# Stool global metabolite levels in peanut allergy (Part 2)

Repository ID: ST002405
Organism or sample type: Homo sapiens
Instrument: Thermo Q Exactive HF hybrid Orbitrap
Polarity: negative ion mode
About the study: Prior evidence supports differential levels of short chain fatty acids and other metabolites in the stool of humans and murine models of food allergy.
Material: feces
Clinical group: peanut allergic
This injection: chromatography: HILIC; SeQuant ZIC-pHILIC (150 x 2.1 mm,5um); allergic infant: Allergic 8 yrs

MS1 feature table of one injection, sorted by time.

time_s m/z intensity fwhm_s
160 794.5098 8.2e4 14
160 101.0236 5.7e4 13
160 254.2252 5.0e4 11
160 89.0081 4.1e4 21
162 491.3203 1.2e5 13
162 639.4961 1.1e5 13
162 561.4895 1.1e5 15
162 477.3044 7.9e4 10
163 288.2382 2.7e5 15
163 559.4741 2.5e5 15
163 653.5128 1.6e5 16
163 367.3577 1.5e5 15
163 283.3524 1.4e5 19
163 383.3528 8.6e4 12
163 289.2462 8.4e4 10
163 575.4684 8.0e4 17
163 574.4530 6.9e4 16
163 239.0595 6.9e4 10
163 509.4572 6.2e4 18
163 591.3905 5.9e4 14
163 311.2695 4.3e4 12
163 265.2172 4.3e4 12
165 381.3374 2.8e5 15
165 365.3423 2.2e5 12
165 373.1684 1.9e5 12
165 280.7426 1.6e5 15
165 296.2358 1.2e5 10
165 257.2016 1.1e5 12
165 353.3426 1.1e5 10
165 355.3220 1.0e5 13
165 293.1792 9.3e4 7
165 573.4531 9.1e4 12
165 415.3578 8.6e4 9
165 655.5319 7.6e4 12
165 317.1420 7.6e4 11
165 352.1637 7.1e4 11
165 577.4827 6.6e4 14
165 268.7063 6.3e4 16
165 309.1351 5.2e4 14
165 399.3480 5.1e4 10
165 353.3064 4.8e4 5
165 325.2746 4.3e4 10
165 325.0787 4.3e4 7
167 307.1298 3.1e5 14
167 327.2903 2.5e5 16
167 481.2991 2.2e5 12
167 331.2640 1.8e5 14
167 483.2423 1.7e5 16
167 297.2800 1.6e5 11
167 329.2697 1.4e5 14
167 285.2145 1.3e5 10
167 183.0105 1.2e5 14
167 309.1455 1.2e5 11
167 323.1684 1.1e5 12
167 387.1853 1.0e5 16
167 555.3356 9.4e4 16
167 553.4257 8.8e4 14
167 401.2366 8.2e4 14
167 568.5307 8.1e4 9
167 354.3010 7.9e4 14
167 539.3049 7.8e4 9
167 240.1091 7.3e4 7
167 359.1531 7.2e4 14
167 254.2682 6.9e4 7
167 475.3427 6.3e4 7
167 331.1406 5.2e4 12
167 523.3105 4.3e4 9
169 300.1402 2.8e5 14
169 327.2537 2.1e5 12
169 283.3484 2.1e5 21
169 541.3205 1.5e5 11
169 93.0335 1.5e5 22
169 304.2362 1.5e5 14
169 499.3097 1.4e5 18
169 497.2945 1.4e5 16
169 295.1373 1.3e5 12
169 314.1191 1.3e5 17
169 245.1836 9.4e4 10
169 114.9354 9.3e4 47
169 554.5151 8.9e4 14
169 403.2857 8.9e4 14
169 497.2573 8.8e4 12
169 394.3326 7.9e4 10
169 266.1089 7.5e4 10
169 370.2968 7.0e4 10
169 288.1220 6.1e4 14
170 301.2383 2.8e5 14
170 241.2834 1.9e5 17
170 283.1373 1.6e5 12
170 309.1530 1.5e5 19
170 553.3212 1.4e5 21
170 575.4314 1.0e5 23
170 535.3091 9.1e4 12
170 341.3062 8.0e4 17
170 391.1794 7.2e4 9
170 312.2547 6.6e4 10
170 107.8866 6.0e4 14
172 248.1433 1.7e5 10
172 399.2211 1.5e5 14
172 385.2054 1.4e5 16
172 257.2124 1.4e5 20
172 645.2922 1.3e5 13
172 342.2653 1.3e5 14
172 279.1491 1.3e5 16
172 278.2205 1.2e5 13
172 387.2213 1.0e5 14
172 275.2016 9.6e4 9
172 495.2787 9.3e4 20
172 301.2174 8.6e4 12
172 537.3256 8.5e4 9
172 324.1327 8.1e4 27
172 571.3308 7.5e4 14
172 77.9432 7.0e4 9
172 107.8799 5.8e4 27
174 281.3360 2.2e5 23
174 301.1295 2.0e5 18
174 246.1277 2.0e5 20
174 299.1657 1.8e5 16
174 357.2794 1.8e5 17
174 276.1560 1.7e5 17
174 244.1754 1.6e5 23
174 291.6256 1.5e5 15
174 243.1678 1.4e5 20
174 509.3843 1.3e5 14
174 397.2054 1.2e5 14
174 233.0851 1.1e5 9
174 249.1860 9.7e4 7
174 511.2732 9.6e4 23
174 338.2701 9.5e4 17
174 268.1410 9.4e4 16
174 331.2044 9.4e4 9
174 279.3194 8.6e4 14
174 555.3004 5.0e4 14
176 324.2906 3.0e5 14
176 513.2889 2.7e5 17
176 293.1759 2.3e5 18
176 268.2046 2.3e5 18
176 277.1453 2.0e5 16
176 326.3064 1.9e5 16
176 333.2072 1.9e5 17
176 347.2222 1.9e5 15
176 383.1531 1.8e5 11
176 319.2277 1.7e5 14
176 371.1897 1.6e5 13
176 231.1679 1.6e5 13
176 505.3532 1.5e5 25
176 223.1700 1.4e5 9
176 251.2017 1.2e5 16
176 383.1758 1.2e5 9
176 234.1275 1.2e5 12
176 373.2049 1.2e5 12
176 374.2450 1.2e5 14
176 419.2802 1.2e5 14
176 367.1581 1.1e5 10
176 369.1738 1.1e5 12
176 309.1273 1.0e5 22
176 281.2127 9.3e4 9
176 331.1916 9.0e4 22
176 291.1439 8.6e4 27
176 369.2641 8.3e4 11
176 246.0930 8.1e4 10
176 262.1409 7.9e4 20
176 328.2496 7.9e4 23
176 208.1118 7.8e4 16
176 325.2380 7.7e4 14
176 257.1832 7.4e4 13
176 219.1674 7.4e4 15
176 417.2315 7.3e4 14
176 463.3425 6.9e4 16
177 230.1597 2.7e5 18
177 309.2071 2.6e5 17
177 291.1243 2.4e5 19
177 239.0851 2.4e5 16
177 274.1409 1.9e5 21
177 265.1808 1.9e5 20
177 252.6747 1.8e5 22
177 211.1698 1.7e5 10
177 481.3533 1.6e5 15
177 247.1700 1.6e5 9
177 255.1969 1.5e5 14
177 461.3268 1.4e5 22
177 415.2815 1.4e5 15
177 433.2957 1.3e5 23
177 507.3693 1.2e5 23
177 323.1244 1.1e5 10
177 385.2601 1.1e5 22
177 341.2697 1.1e5 20
177 340.2854 1.1e5 15
177 427.1792 1.1e5 11
177 403.2160 9.4e4 12
177 232.1752 8.8e4 16
177 289.2101 8.0e4 22
177 271.3080 7.0e4 12
177 541.2841 6.7e4 12
177 256.1224 6.0e4 9
179 276.2020 2.4e5 23
179 214.1120 2.4e5 12
179 479.3378 2.4e5 27
179 349.2020 2.3e5 18
179 242.1761 2.0e5 15
